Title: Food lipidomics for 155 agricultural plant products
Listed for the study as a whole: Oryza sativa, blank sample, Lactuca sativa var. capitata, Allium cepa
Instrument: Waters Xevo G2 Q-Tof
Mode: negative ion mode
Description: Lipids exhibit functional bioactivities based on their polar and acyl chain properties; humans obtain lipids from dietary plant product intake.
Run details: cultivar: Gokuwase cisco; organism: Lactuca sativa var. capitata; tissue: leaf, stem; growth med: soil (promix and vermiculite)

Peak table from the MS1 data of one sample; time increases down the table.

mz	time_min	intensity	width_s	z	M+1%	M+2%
168.890	0.90	2.8e2	4	-	-	-
143.868	0.91	1.7e2	2	-	-	-
322.708	0.92	3.3e2	3	-	-	-
194.079	0.92	2.6e2	2	-	-	-
295.048	0.92	2.4e2	2	-	-	-
146.936	0.92	4.6e2	1	-	-	-
256.954	0.92	3.2e2	3	-	-	-
252.995	0.93	2.0e2	3	-	-	-
182.919	0.93	3.5e2	5	-	-	-
189.855	0.94	5.3e2	2	-	-	-
219.844	0.94	1.6e2	2	-	-	-
320.717	0.95	3.1e2	2	-	-	-
137.008	0.95	1.6e2	3	-	-	-
206.972	0.95	4.3e2	2	-	-	-
136.862	0.95	1.9e2	2	-	-	-
162.844	0.96	2.2e2	2	-	-	-
106.041	0.96	2.0e2	2	-	-	-
102.949	0.96	1.9e2	2	-	-	-
162.840	0.96	5.4e2	9	-	-	-
160.843	0.96	5.4e2	7	-	-	-
134.867	0.96	4.8e2	2	-	-	-
320.712	0.97	2.6e2	2	-	-	-
102.946	0.97	1.8e2	2	-	-	-
320.728	0.97	1.5e2	2	-	-	-
141.867	0.98	5.3e2	2	-	-	-
299.007	0.98	2.2e2	2	-	-	-
168.905	0.98	1.5e2	2	-	-	-
168.887	1.00	3.6e2	2	-	-	-
341.054	1.00	2.0e2	2	-	-	-
109.042	1.00	6.5e2	4	-	-	-
221.844	1.00	2.5e2	1	-	-	-
132.867	1.01	3.0e2	3	-	-	-
265.149	1.01	2.8e2	2	-	-	-
322.716	1.02	5.5e2	2	-	-	-
298.150	1.02	4.1e2	1	1	18	-
252.998	1.02	2.6e2	3	-	-	-
219.850	1.02	2.5e2	3	-	-	-
160.840	1.02	4.2e2	2	-	-	-
341.050	1.03	3.0e2	4	-	-	-
178.978	1.04	3.4e2	3	-	-	-
320.720	1.04	2.3e2	1	-	-	-
391.020	1.04	2.1e2	3	-	-	-
214.883	1.04	2.0e2	3	-	-	-
136.861	1.05	2.1e2	3	-	-	-
189.862	1.06	5.6e2	4	-	-	-
136.055	1.06	2.2e2	2	-	-	-
322.716	1.06	4.6e2	3	-	-	-
134.865	1.06	3.8e2	7	-	-	-
162.841	1.07	4.2e2	7	-	-	-
132.870	1.07	3.7e2	2	-	-	-
252.994	1.07	1.6e2	3	-	-	-
210.953	1.07	5.8e2	3	-	-	-
142.883	1.07	3.5e2	3	-	-	-
219.841	1.08	3.5e2	1	-	-	-
320.715	1.08	2.4e2	3	-	-	-
162.837	1.09	6.4e2	2	-	-	-
160.845	1.09	4.0e2	4	-	-	-
182.923	1.09	3.6e2	2	-	-	-
137.005	1.09	2.5e2	2	-	-	-
143.868	1.09	1.8e2	3	-	-	-
141.868	1.10	4.8e2	7	-	-	-
210.948	1.10	4.1e2	3	-	-	-
144.883	1.11	2.7e2	1	-	-	-
189.860	1.11	3.2e2	1	-	-	-
146.940	1.11	2.0e2	3	-	-	-
134.037	1.11	1.5e2	2	-	-	-
178.978	1.12	3.7e2	2	-	-	-
219.845	1.12	3.0e2	2	-	-	-
137.011	1.12	1.9e2	2	-	-	-
180.923	1.13	5.7e2	3	-	-	-
295.045	1.13	1.8e2	1	-	-	-
168.882	1.13	2.1e2	3	-	-	-
206.973	1.14	3.7e2	2	-	-	-
197.812	1.14	1.6e2	3	-	-	-
143.865	1.15	3.0e2	2	-	-	-
134.866	1.15	4.1e2	2	-	-	-
219.848	1.16	3.8e2	3	-	-	-
341.045	1.16	3.2e2	2	-	-	-
252.994	1.16	1.8e2	2	-	-	-
311.167	1.16	4.2e2	2	-	-	-
170.884	1.16	1.9e2	2	-	-	-
214.883	1.17	2.3e2	2	-	-	-
210.952	1.17	6.0e2	5	-	-	-
109.039	1.17	5.6e2	6	-	-	-
182.918	1.17	3.6e2	3	-	-	-
144.880	1.17	3.4e2	2	-	-	-
137.006	1.17	2.1e2	1	-	-	-
293.212	1.18	3.2e2	6	-	-	-
162.839	1.18	5.2e2	6	-	-	-
322.715	1.18	2.4e2	2	-	-	-
143.867	1.18	2.4e2	1	-	-	-
123.058	1.18	1.5e2	2	-	-	-
160.843	1.19	4.8e2	9	-	-	-
320.723	1.20	1.6e2	3	-	-	-
675.362	1.20	4.7e2	1	-	-	-
180.836	1.21	4.7e2	2	-	-	-
141.870	1.21	2.9e2	3	-	-	-
102.949	1.21	1.9e2	4	-	-	-
134.037	1.21	1.7e2	1	-	-	-
144.885	1.21	1.5e2	2	-	-	-
